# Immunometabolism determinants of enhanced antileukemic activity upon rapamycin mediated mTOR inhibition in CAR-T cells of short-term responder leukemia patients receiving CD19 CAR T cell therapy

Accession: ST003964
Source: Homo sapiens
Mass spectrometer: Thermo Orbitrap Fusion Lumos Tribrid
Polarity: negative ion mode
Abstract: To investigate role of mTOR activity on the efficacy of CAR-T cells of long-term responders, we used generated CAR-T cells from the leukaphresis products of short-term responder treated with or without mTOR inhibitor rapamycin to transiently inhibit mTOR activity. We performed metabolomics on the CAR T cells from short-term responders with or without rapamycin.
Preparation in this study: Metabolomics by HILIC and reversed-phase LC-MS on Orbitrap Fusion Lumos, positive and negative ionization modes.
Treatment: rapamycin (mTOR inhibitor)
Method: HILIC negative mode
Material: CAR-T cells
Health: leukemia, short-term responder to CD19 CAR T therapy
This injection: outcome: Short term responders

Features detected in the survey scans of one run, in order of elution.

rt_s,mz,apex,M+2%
578,273.883,7.0e4,-
578,255.047,6.5e4,-
579,339.040,3.3e5,18
579,261.063,3.2e5,14
579,429.125,2.1e5,-
579,166.072,1.4e5,-
579,72.009,7.3e4,-
580,165.069,2.7e5,-
580,117.019,1.1e5,-
580,398.124,5.6e4,-
580,413.148,4.6e4,-
580,224.037,4.5e4,-
580,159.066,6.7e4,-
580,165.060,5.5e4,-
580,215.092,4.6e4,-
580,326.039,4.4e4,-
580,447.098,4.4e4,-
581,165.020,9.6e4,-
581,307.086,7.6e4,-
582,114.921,6.1e4,-
583,96.976,2.6e5,-
583,329.081,7.8e4,-
583,85.004,3.9e5,-
584,325.089,2.1e5,-
584,405.067,4.6e4,-
584,235.954,4.3e5,-
584,313.931,2.5e5,-
584,118.927,1.0e5,-
584,100.004,7.3e4,-
584,116.934,4.4e4,-
585,98.025,3.7e5,-
585,218.103,6.3e4,-
585,298.070,1.1e5,-
586,116.010,2.0e5,-
586,130.051,4.7e4,-
587,119.017,5.0e5,-
588,325.024,6.2e4,-
589,146.966,4.6e5,-
589,96.976,2.9e5,-
589,234.976,1.8e5,-
589,232.979,1.5e5,-
589,173.957,1.2e5,-
589,270.926,6.9e4,-
589,352.043,6.0e4,-
589,116.934,4.2e4,-
589,254.961,1.3e5,-
589,299.006,7.3e4,-
589,219.978,5.5e4,-
589,349.069,4.9e4,-
590,201.026,1.1e5,-
590,196.902,8.8e4,-
590,144.924,7.5e4,-
590,198.897,4.8e4,-
590,202.939,4.6e4,-
590,236.953,4.0e5,-
590,154.947,2.2e5,-
590,256.961,1.3e5,-
590,143.991,7.5e4,-
590,236.971,6.9e4,-
590,221.060,4.1e4,-
591,196.994,3.8e5,-
591,263.052,2.3e5,-
591,132.946,1.9e5,-
591,270.935,7.9e4,-
591,248.973,6.6e4,-
591,135.921,6.6e4,-
591,266.027,5.5e4,-
591,198.990,5.0e4,-
591,157.994,3.3e5,-
591,159.965,2.0e5,-
591,162.940,1.5e5,-
591,87.020,1.5e5,-
591,281.108,1.0e5,-
591,328.901,7.9e4,-
591,134.944,6.8e4,-
591,114.920,5.0e4,-
591,330.900,4.2e4,-
592,221.031,2.7e5,-
592,134.047,1.5e5,-
592,244.083,9.5e4,-
592,262.093,6.3e4,-
592,273.979,5.9e4,-
592,426.878,4.8e4,-
592,263.097,4.2e5,-
592,147.068,6.2e4,-
592,233.087,5.6e4,-
593,132.929,6.3e4,-
594,130.931,1.4e5,-
594,146.926,6.0e4,-
595,436.906,3.6e5,27
595,130.087,2.8e5,-
595,240.952,2.2e5,16
595,394.252,9.0e4,-
595,171.007,7.6e4,-
595,454.919,7.5e4,-
595,97.977,5.9e4,-
595,552.897,4.5e4,-
595,646.877,4.1e5,43
595,101.024,2.0e5,-
595,534.884,1.5e5,39
